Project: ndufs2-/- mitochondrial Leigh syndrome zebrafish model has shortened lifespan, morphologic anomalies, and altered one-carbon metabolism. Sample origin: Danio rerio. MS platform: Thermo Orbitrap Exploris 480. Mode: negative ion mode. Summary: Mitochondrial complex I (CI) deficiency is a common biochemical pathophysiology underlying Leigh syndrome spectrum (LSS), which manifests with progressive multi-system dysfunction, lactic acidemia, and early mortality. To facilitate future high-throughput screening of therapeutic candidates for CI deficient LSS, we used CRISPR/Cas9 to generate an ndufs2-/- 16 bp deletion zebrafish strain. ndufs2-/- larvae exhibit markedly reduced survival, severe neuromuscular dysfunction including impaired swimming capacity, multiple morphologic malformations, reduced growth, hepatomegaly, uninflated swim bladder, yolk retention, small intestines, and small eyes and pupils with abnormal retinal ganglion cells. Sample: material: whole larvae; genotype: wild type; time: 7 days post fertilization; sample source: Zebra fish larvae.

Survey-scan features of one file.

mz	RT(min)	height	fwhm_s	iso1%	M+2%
647.284	2.88	1.3e5	24	-	-
833.583	2.88	1.1e5	13	-	-
163.040	2.90	1.7e5	52	-	-
215.033	2.90	1.3e5	20	-	-
159.030	2.92	3.1e5	85	-	-
98.949	2.92	2.9e5	10	-	-
229.109	2.92	1.4e5	37	-	-
526.836	2.92	1.3e5	34	-	-
136.049	2.92	1.3e5	19	-	-
461.250	2.95	2.9e5	77	-	-
238.013	2.95	1.6e5	37	-	-
492.875	2.97	2.9e5	96	-	-
876.597	2.97	2.3e5	27	-	-
716.525	2.97	2.0e5	72	-	-
156.002	2.97	1.8e5	79	-	-
214.145	2.97	1.6e5	16	-	-
301.197	2.97	1.5e5	52	-	-
842.530	2.97	1.4e5	30	-	-
814.518	2.97	1.4e5	10	-	-
545.280	2.97	1.3e5	10	-	-
336.170	2.97	1.3e5	22	-	-
366.250	2.97	1.1e5	19	-	-
111.020	2.99	6.8e5	39	-	-
173.958	2.99	2.6e5	90	-	-
203.020	2.99	1.9e5	63	-	-
255.197	2.99	1.3e5	9	-	-
143.072	3.02	7.6e5	69	-	-
169.087	3.02	5.5e5	75	-	-
213.077	3.02	2.5e5	30	-	-
106.987	3.02	1.9e5	137	-	-
266.016	3.02	1.2e5	17	-	-
169.099	3.04	5.0e5	103	-	-
185.046	3.04	2.5e5	102	-	-
462.760	3.04	1.2e5	23	-	-
172.958	3.07	2.1e6	94	-	-
241.076	3.07	2.2e5	31	-	-
215.129	3.07	1.5e5	83	-	-
461.752	3.07	1.5e5	50	-	-
285.208	3.07	1.2e5	20	-	-
231.975	3.09	5.7e5	21	28	-
227.068	3.09	3.5e5	49	-	-
283.268	3.09	1.7e5	13	-	-
156.997	3.09	1.3e5	19	-	-
99.009	3.11	3.0e5	13	-	-
117.929	3.11	2.0e5	102	-	-
184.938	3.11	1.2e5	13	-	-
205.083	3.14	2.8e5	29	-	-
184.002	3.16	6.5e5	73	-	-
562.314	3.16	4.5e5	123	-	-
127.040	3.16	2.9e5	20	-	-
160.912	3.16	2.2e5	137	-	-
797.549	3.16	2.2e5	49	-	-
348.159	3.16	2.0e5	9	-	-
213.016	3.16	1.9e5	129	-	-
169.000	3.16	1.6e5	44	-	-
811.534	3.16	1.5e5	10	-	-
224.060	3.16	1.4e5	29	-	-
241.182	3.16	1.4e5	31	-	-
750.546	3.16	1.4e5	19	-	-
465.299	3.16	1.3e5	27	-	-
151.040	3.16	1.3e5	7	-	-
245.104	3.16	1.2e5	13	-	-
113.025	3.19	4.4e5	76	-	-
263.045	3.19	4.3e5	44	-	-
200.051	3.19	4.2e5	29	-	-
149.995	3.19	4.1e5	142	-	-
194.050	3.19	3.3e5	50	-	-
496.869	3.19	2.5e5	79	-	-
506.890	3.19	2.0e5	72	-	-
162.078	3.21	1.8e6	33	10	-
217.031	3.21	3.8e5	30	-	-
197.046	3.21	1.5e5	39	-	-
114.937	3.23	9.6e5	10	-	-
253.087	3.23	3.9e5	107	-	-
165.056	3.23	3.6e5	67	-	-
348.160	3.23	2.2e5	13	-	-
96.009	3.23	1.8e5	69	-	-
530.830	3.23	1.8e5	89	-	-
96.960	3.23	1.8e5	20	-	-
840.578	3.23	1.5e5	10	-	-
332.175	3.23	1.5e5	11	-	-
849.579	3.23	1.4e5	34	-	-
686.515	3.23	1.4e5	14	-	-
459.328	3.23	1.3e5	19	-	-
198.054	3.26	1.2e6	29	-	-
795.552	3.26	5.5e5	80	-	-
102.010	3.26	3.2e5	136	-	-
168.003	3.26	2.9e5	100	-	-
303.146	3.26	2.5e5	24	-	-
269.176	3.26	2.3e5	19	-	-
278.090	3.26	2.3e5	64	-	-
462.908	3.26	2.3e5	103	-	-
542.849	3.26	2.1e5	72	-	-
526.836	3.26	2.0e5	54	-	-
722.515	3.26	1.8e5	16	-	-
127.015	3.26	1.7e5	140	-	-
149.001	3.26	1.5e5	34	-	-
243.124	3.26	1.4e5	9	-	-
540.851	3.26	1.4e5	34	-	-
219.028	3.26	1.3e5	10	-	-
